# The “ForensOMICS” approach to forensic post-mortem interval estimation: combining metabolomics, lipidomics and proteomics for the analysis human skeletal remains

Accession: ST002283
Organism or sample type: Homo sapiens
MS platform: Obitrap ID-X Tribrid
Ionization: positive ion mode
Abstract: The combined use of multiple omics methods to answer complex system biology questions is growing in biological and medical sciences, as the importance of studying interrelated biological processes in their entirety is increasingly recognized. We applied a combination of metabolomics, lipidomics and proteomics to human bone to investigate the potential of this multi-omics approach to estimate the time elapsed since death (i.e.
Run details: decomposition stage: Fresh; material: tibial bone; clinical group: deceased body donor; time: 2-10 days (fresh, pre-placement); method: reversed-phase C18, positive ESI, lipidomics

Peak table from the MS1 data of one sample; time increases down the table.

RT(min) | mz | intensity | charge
0.08 | 583.0759 | 1.0e6 | -
0.14 | 800.0586 | 2.4e6 | -
0.14 | 1124.8226 | 1.5e6 | -
0.14 | 1080.7966 | 1.5e6 | -
0.14 | 948.7185 | 1.3e6 | -
0.14 | 1096.7917 | 1.1e6 | -
0.14 | 1169.8520 | 9.2e5 | -
0.14 | 510.4363 | 8.8e5 | -
0.14 | 1184.8434 | 7.7e5 | -
0.14 | 687.9339 | 7.5e5 | -
0.14 | 628.4993 | 7.2e5 | -
0.14 | 695.5105 | 6.7e5 | 2
0.14 | 666.4666 | 6.0e5 | -
0.27 | 948.7185 | 1.3e6 | -
0.27 | 1169.8522 | 8.3e5 | -
0.27 | 1008.7394 | 8.3e5 | -
0.27 | 1140.8175 | 7.6e5 | -
0.27 | 1037.7739 | 7.3e5 | 1
0.27 | 1052.7656 | 7.2e5 | -
0.40 | 510.0336 | 7.6e5 | -
0.43 | 538.0113 | 5.8e5 | -
0.50 | 1168.8494 | 1.0e6 | 1
0.50 | 1081.8007 | 8.1e5 | -
0.50 | 1140.8185 | 7.4e5 | 1
0.50 | 1037.7745 | 7.1e5 | -
0.52 | 844.0845 | 1.2e6 | -
0.52 | 880.6148 | 1.2e6 | -
0.52 | 866.0976 | 1.1e6 | -
0.52 | 597.7512 | 8.1e5 | 3
0.52 | 1096.7923 | 7.9e5 | -
0.52 | 731.9604 | 6.6e5 | -
0.52 | 797.4979 | 6.4e5 | 1
0.52 | 628.4994 | 6.0e5 | 1
0.54 | 580.4295 | 9.0e5 | -
0.54 | 668.9838 | 6.3e5 | -
0.55 | 822.0718 | 1.6e6 | -
0.55 | 948.7186 | 1.4e6 | -
0.55 | 1080.7969 | 1.4e6 | -
0.55 | 876.6608 | 9.6e5 | -
0.55 | 923.6377 | 8.6e5 | -
0.55 | 1125.8267 | 8.0e5 | 1
0.55 | 690.9966 | 7.2e5 | -
0.55 | 887.6090 | 7.1e5 | -
0.55 | 709.9475 | 7.1e5 | -
0.55 | 902.6279 | 7.0e5 | -
0.55 | 1184.8442 | 6.4e5 | 1
0.55 | 703.5386 | 6.2e5 | -
0.55 | 696.0125 | 5.7e5 | -
0.55 | 739.5369 | 5.7e5 | -
0.62 | 905.6958 | 7.8e5 | -
0.67 | 616.4584 | 2.9e6 | 1
0.67 | 857.5984 | 2.5e6 | 2
0.67 | 800.0588 | 2.4e6 | 2
0.67 | 792.5627 | 2.3e6 | -
0.67 | 814.5760 | 1.9e6 | -
0.67 | 600.4683 | 1.8e6 | -
0.67 | 577.7442 | 1.8e6 | -
0.67 | 727.0251 | 1.6e6 | -
0.67 | 602.4427 | 1.6e6 | -
0.67 | 879.6113 | 1.6e6 | 2
0.67 | 843.5827 | 1.5e6 | 1
0.67 | 904.6923 | 1.5e6 | -
0.67 | 992.7450 | 1.4e6 | -
0.67 | 644.4943 | 1.4e6 | 1
0.67 | 924.1394 | 1.3e6 | -
0.67 | 378.3587 | 1.3e6 | 1
0.67 | 902.1264 | 1.3e6 | 1
0.67 | 422.3848 | 1.2e6 | 1
0.67 | 638.9728 | 1.1e6 | -
0.67 | 1008.7393 | 1.1e6 | -
0.67 | 816.6403 | 1.1e6 | 1
0.67 | 822.5726 | 1.1e6 | -
0.67 | 660.9862 | 1.1e6 | -
0.67 | 519.3773 | 1.1e6 | -
0.67 | 563.7374 | 1.0e6 | -
0.67 | 636.4462 | 1.0e6 | -
0.67 | 476.3070 | 1.0e6 | -
0.67 | 832.6351 | 1.0e6 | -
0.67 | 790.5884 | 1.0e6 | -
0.67 | 772.6142 | 1.0e6 | -
0.67 | 496.4214 | 9.9e5 | -
0.67 | 717.5223 | 9.7e5 | 2
0.67 | 527.4351 | 9.6e5 | -
0.67 | 612.4269 | 9.0e5 | -
0.67 | 622.4395 | 9.0e5 | -
0.67 | 651.1214 | 8.8e5 | -
0.67 | 732.5467 | 8.5e5 | -
0.67 | 483.8789 | 8.3e5 | -
0.67 | 452.3951 | 8.2e5 | 1
0.67 | 665.7969 | 7.9e5 | -
0.67 | 945.6511 | 7.8e5 | 2
0.67 | 510.4366 | 7.4e5 | -
0.67 | 554.3933 | 7.3e5 | -
0.67 | 539.7186 | 7.3e5 | -
0.67 | 466.4108 | 7.3e5 | -
0.67 | 537.6766 | 7.2e5 | -
0.67 | 788.6092 | 7.1e5 | -
0.67 | 753.9731 | 7.0e5 | -
0.67 | 584.4732 | 7.0e5 | -
0.67 | 665.9210 | 6.9e5 | -
